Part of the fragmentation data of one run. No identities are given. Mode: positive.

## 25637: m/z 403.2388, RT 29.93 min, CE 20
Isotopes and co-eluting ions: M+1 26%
peak_mz = { 403.238, 294.165, 291.973, 291.862, 283.903, 216.016, 143.979, 132.070, 120.962, 107.007, 102.857, 76.993, 59.031, 52.910 };
abundance = { 100, 22, 22, 22, 95, 22, 22, 65, 22, 22, 22, 22, 22, 22 };

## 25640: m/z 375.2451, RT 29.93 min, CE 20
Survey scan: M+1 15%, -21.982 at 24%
peak_mz = { 375.244, 327.873, 321.013, 300.951, 300.673, 286.001, 249.103, 226.115, 197.219, 124.977, 120.023, 96.991, 92.909 };
abundance = { 100, 11, 3, 19, 3, 3, 12, 3, 3, 3, 3, 3, 3 };

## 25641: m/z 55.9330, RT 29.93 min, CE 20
peak_mz = { 55.933, 47.404 };
abundance = { 100, 10 };

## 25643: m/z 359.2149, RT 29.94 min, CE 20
peak_mz = { 329.774, 327.102, 318.958, 309.206, 299.959, 256.890, 211.238, 165.124, 162.808, 128.919 };
abundance = { 25, 25, 47, 25, 100, 25, 25, 25, 25, 89 };

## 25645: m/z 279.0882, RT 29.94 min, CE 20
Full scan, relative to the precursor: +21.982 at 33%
peak_mz = { 279.087, 202.995, 201.048, 197.010, 178.971, 177.984, 159.956, 118.940, 116.972, 114.982, 86.038, 72.937, 59.048, 56.942 };
abundance = { 20, 49, 42, 41, 58, 39, 60, 57, 99, 44, 10, 62, 100, 47 };

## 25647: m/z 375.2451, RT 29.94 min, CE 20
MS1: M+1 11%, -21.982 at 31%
peak_mz = { 375.245, 298.877, 287.843, 285.882, 273.081, 201.199, 164.104, 145.061, 95.867, 61.037, 52.999, 47.979, 46.899, 45.032 };
abundance = { 100, 10, 9, 11, 13, 3, 3, 3, 3, 19, 8, 3, 3, 15 };

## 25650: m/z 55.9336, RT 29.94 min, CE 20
peak_mz = { 55.933, 53.386, 48.997, 46.493, 44.853 };
abundance = { 100, 20, 20, 20, 20 };

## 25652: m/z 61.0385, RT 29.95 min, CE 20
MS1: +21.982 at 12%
peak_mz = { 55.792, 42.766 };
abundance = { 100, 100 };

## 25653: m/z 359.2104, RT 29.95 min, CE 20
peak_mz = { 359.216, 272.331, 255.823, 254.980, 227.945, 196.783, 158.179, 142.880, 138.126, 107.942, 81.002, 68.018, 67.993, 58.072 };
abundance = { 67, 20, 20, 69, 76, 20, 20, 20, 20, 20, 20, 20, 20, 100 };

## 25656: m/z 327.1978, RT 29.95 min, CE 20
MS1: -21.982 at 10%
peak_mz = { 252.955, 241.951, 227.929, 226.943, 191.168, 152.058, 107.998, 105.992, 96.015, 87.902, 87.066, 67.099, 57.070, 45.035 };
abundance = { 15, 76, 15, 15, 15, 100, 15, 15, 15, 15, 15, 15, 80, 17 };

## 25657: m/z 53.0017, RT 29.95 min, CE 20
peak_mz = { 40.743 };
abundance = { 100 };

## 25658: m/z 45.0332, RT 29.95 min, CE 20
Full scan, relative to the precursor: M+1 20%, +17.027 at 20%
peak_mz = { 41.850, 40.486 };
abundance = { 100, 100 };

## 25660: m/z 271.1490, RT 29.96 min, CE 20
peak_mz = { 254.244, 244.235, 242.741, 194.900, 191.044, 147.135, 142.128, 131.082, 112.117, 65.944, 55.933, 46.016, 44.956, 43.054 };
abundance = { 74, 16, 16, 16, 16, 16, 16, 100, 16, 16, 62, 16, 16, 52 };

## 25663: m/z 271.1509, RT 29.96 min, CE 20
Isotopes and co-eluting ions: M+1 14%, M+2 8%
peak_mz = { 242.245, 227.955, 210.964, 168.924, 152.930, 146.945, 145.161, 144.990, 132.901, 130.974, 90.061, 58.065, 48.016, 45.031 };
abundance = { 42, 100, 61, 89, 65, 19, 19, 49, 91, 65, 75, 26, 16, 28 };

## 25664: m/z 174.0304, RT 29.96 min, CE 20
peak_mz = { 159.399, 156.475, 156.287, 138.159, 128.992, 112.483, 101.703, 91.138, 87.076, 74.441, 68.762, 64.283, 51.455 };
abundance = { 100, 100, 100, 100, 100, 100, 100, 100, 100, 100, 100, 100, 100 };

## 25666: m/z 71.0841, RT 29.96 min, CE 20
peak_mz = { 68.907, 66.151, 60.560, 55.933, 48.217 };
abundance = { 36, 36, 36, 100, 36 };

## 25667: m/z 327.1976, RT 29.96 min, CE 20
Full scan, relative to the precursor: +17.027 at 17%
peak_mz = { 267.230, 266.223, 262.997, 252.945, 209.953, 201.922, 176.925, 172.023, 134.938, 131.915, 116.089, 79.093, 72.088, 45.032 };
abundance = { 14, 14, 77, 55, 36, 53, 55, 66, 16, 72, 14, 14, 100, 75 };

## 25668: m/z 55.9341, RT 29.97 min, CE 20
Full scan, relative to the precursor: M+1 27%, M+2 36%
peak_mz = { 55.934, 48.427, 43.902, 41.710 };
abundance = { 100, 8, 8, 8 };

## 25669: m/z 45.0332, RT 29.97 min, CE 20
peak_mz = { 42.364, 40.604 };
abundance = { 100, 100 };

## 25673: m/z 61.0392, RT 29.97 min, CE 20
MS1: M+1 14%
peak_mz = { 47.149 };
abundance = { 100 };

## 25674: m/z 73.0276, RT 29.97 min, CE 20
peak_mz = { 60.470, 54.454, 40.782 };
abundance = { 100, 100, 100 };

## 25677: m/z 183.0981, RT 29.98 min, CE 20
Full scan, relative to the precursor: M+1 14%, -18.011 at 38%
peak_mz = { 180.989, 168.376, 149.524, 143.361, 123.729, 87.349, 82.666, 62.065, 58.542, 57.125, 53.129, 46.937, 43.607 };
abundance = { 90, 100, 90, 90, 90, 90, 90, 90, 90, 90, 90, 90, 90 };

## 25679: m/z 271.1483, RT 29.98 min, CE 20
peak_mz = { 264.851, 254.241, 246.280, 224.285, 189.027, 132.960, 126.943, 121.952, 114.958, 100.073, 63.971, 45.042, 45.033, 43.051 };
abundance = { 13, 70, 13, 13, 13, 72, 51, 54, 24, 28, 13, 41, 100, 14 };

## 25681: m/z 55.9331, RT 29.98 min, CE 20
peak_mz = { 55.933, 52.560, 49.979, 42.744 };
abundance = { 100, 9, 9, 9 };

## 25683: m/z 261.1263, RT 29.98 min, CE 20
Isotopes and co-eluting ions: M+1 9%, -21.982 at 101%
peak_mz = { 261.125, 246.971, 216.515, 208.826, 198.621, 189.526, 155.623, 92.384, 86.613, 84.551, 80.595, 40.872 };
abundance = { 100, 25, 25, 25, 25, 25, 25, 25, 25, 25, 25, 25 };

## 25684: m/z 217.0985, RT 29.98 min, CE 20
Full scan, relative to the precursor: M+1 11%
peak_mz = { 199.808, 182.819, 146.969, 120.851, 118.126, 102.946, 100.967, 72.002, 56.942, 55.935, 53.939 };
abundance = { 21, 21, 83, 21, 21, 76, 100, 21, 29, 98, 88 };

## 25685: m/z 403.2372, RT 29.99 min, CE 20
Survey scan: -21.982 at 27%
peak_mz = { 371.961, 304.016, 295.350, 256.145, 239.987, 223.744, 210.197, 209.956, 191.914, 167.021, 164.921, 115.872, 68.088, 61.039 };
abundance = { 16, 16, 16, 16, 16, 16, 16, 16, 16, 46, 36, 16, 16, 100 };

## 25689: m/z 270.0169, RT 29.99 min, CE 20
peak_mz = { 235.111, 212.950, 196.144, 182.921, 166.915, 160.909, 147.058, 146.815, 120.123, 89.989, 80.024, 57.970, 56.058 };
abundance = { 40, 40, 16, 16, 16, 100, 16, 16, 16, 16, 16, 16, 93 };

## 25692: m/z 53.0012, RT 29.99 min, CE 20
peak_mz = { 51.328, 48.215, 47.669, 45.814, 41.558 };
abundance = { 100, 100, 100, 100, 100 };

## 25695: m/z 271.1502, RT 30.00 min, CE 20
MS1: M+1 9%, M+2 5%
peak_mz = { 242.244, 235.115, 210.038, 126.152, 117.870, 56.941, 55.932, 54.998, 45.033 };
abundance = { 30, 50, 8, 8, 8, 16, 40, 8, 100 };

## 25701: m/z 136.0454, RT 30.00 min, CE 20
peak_mz = { 121.835, 119.473, 119.253, 99.758, 97.432, 78.201, 73.188, 71.106, 67.835, 53.166, 45.226 };
abundance = { 100, 100, 100, 100, 100, 100, 100, 100, 100, 100, 100 };

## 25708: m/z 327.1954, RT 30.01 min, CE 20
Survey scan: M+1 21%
peak_mz = { 313.232, 313.026, 295.742, 291.149, 274.933, 266.942, 253.811, 241.235, 221.275, 198.989, 107.890, 98.083, 74.008, 67.053 };
abundance = { 17, 17, 17, 17, 36, 100, 17, 17, 17, 17, 17, 17, 17, 77 };

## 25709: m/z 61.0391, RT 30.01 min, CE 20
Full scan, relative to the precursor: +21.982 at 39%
peak_mz = { 54.532, 42.570, 42.366 };
abundance = { 100, 100, 100 };

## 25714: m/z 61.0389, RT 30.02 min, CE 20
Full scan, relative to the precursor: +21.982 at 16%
peak_mz = { 58.451, 57.773, 52.244, 45.022, 43.919, 42.567 };
abundance = { 100, 100, 100, 100, 100, 100 };

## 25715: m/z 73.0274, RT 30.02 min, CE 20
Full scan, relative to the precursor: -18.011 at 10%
peak_mz = { 58.232, 54.050, 50.872 };
abundance = { 100, 100, 100 };

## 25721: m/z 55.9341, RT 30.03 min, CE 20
peak_mz = { 55.934, 46.108 };
abundance = { 100, 11 };

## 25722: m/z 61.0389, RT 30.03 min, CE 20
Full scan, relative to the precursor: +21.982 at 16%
peak_mz = { 59.302, 43.983 };
abundance = { 17, 100 };

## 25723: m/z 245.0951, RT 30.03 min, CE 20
peak_mz = { 179.877, 169.054, 158.943, 109.888, 96.015, 90.937, 41.048 };
abundance = { 16, 16, 16, 16, 16, 16, 100 };

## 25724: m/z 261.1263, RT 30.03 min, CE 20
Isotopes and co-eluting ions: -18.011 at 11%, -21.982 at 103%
peak_mz = { 261.124, 256.084, 245.886, 221.053, 174.095, 173.880, 164.078, 159.942, 140.037, 130.893, 121.887, 90.994, 75.084, 40.968 };
abundance = { 67, 14, 14, 14, 14, 14, 56, 87, 98, 14, 14, 14, 16, 100 };

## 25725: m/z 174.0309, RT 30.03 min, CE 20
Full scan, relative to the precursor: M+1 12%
peak_mz = { 164.580, 158.701, 146.360, 145.735, 123.911, 115.206, 103.700, 80.294, 78.393, 69.226, 63.071, 59.363, 48.043, 47.877 };
abundance = { 100, 100, 100, 100, 100, 100, 100, 100, 100, 100, 100, 100, 100, 100 };

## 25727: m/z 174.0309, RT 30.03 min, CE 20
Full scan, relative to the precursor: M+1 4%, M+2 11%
peak_mz = { 161.309, 145.034, 139.426, 132.611, 91.261, 89.694, 88.472, 71.448, 70.431, 57.068, 56.282, 54.755, 53.129, 41.364 };
abundance = { 16, 16, 16, 16, 18, 16, 16, 16, 16, 100, 16, 16, 16, 16 };

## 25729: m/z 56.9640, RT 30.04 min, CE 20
peak_mz = { 55.065, 45.440 };
abundance = { 100, 100 };

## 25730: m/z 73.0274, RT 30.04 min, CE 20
peak_mz = { 55.933, 53.267, 44.460 };
abundance = { 100, 22, 22 };

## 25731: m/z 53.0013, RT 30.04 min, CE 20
peak_mz = { 50.086 };
abundance = { 100 };

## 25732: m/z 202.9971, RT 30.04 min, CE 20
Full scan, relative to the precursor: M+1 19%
peak_mz = { 156.475, 153.345, 151.378, 149.017, 144.342, 122.460, 104.733, 103.332, 92.548, 87.867, 78.784, 56.949, 45.676, 40.808 };
abundance = { 18, 18, 18, 18, 18, 18, 18, 18, 18, 18, 18, 100, 18, 18 };

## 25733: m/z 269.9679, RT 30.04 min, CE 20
peak_mz = { 227.950, 178.917, 175.346, 152.036, 146.438, 117.961, 107.083, 101.809, 99.345, 93.166, 81.564, 73.719, 69.955, 47.363 };
abundance = { 76, 100, 35, 20, 20, 20, 87, 20, 20, 20, 20, 20, 72, 20 };

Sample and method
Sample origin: Homo sapiens
Instrument: Bruker TIMS tof MS
Study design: Evaluates filter aided sample preparation (FASP) as a way to isolate both protein and metabolite fractions from one urine sample. Metabolite profiles of FASP filtrate and FASP residue (concentrate) are compared with untreated raw urine by LC-MS.
Run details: extract: untreated raw urine; material: urine; factor: Metabolite peak Area; chromatography: Reversed phase; Bruker Intensity Solo 1.8 C18-2 (2.1 × 100 mm 1.8 μm 90 Å)
Project: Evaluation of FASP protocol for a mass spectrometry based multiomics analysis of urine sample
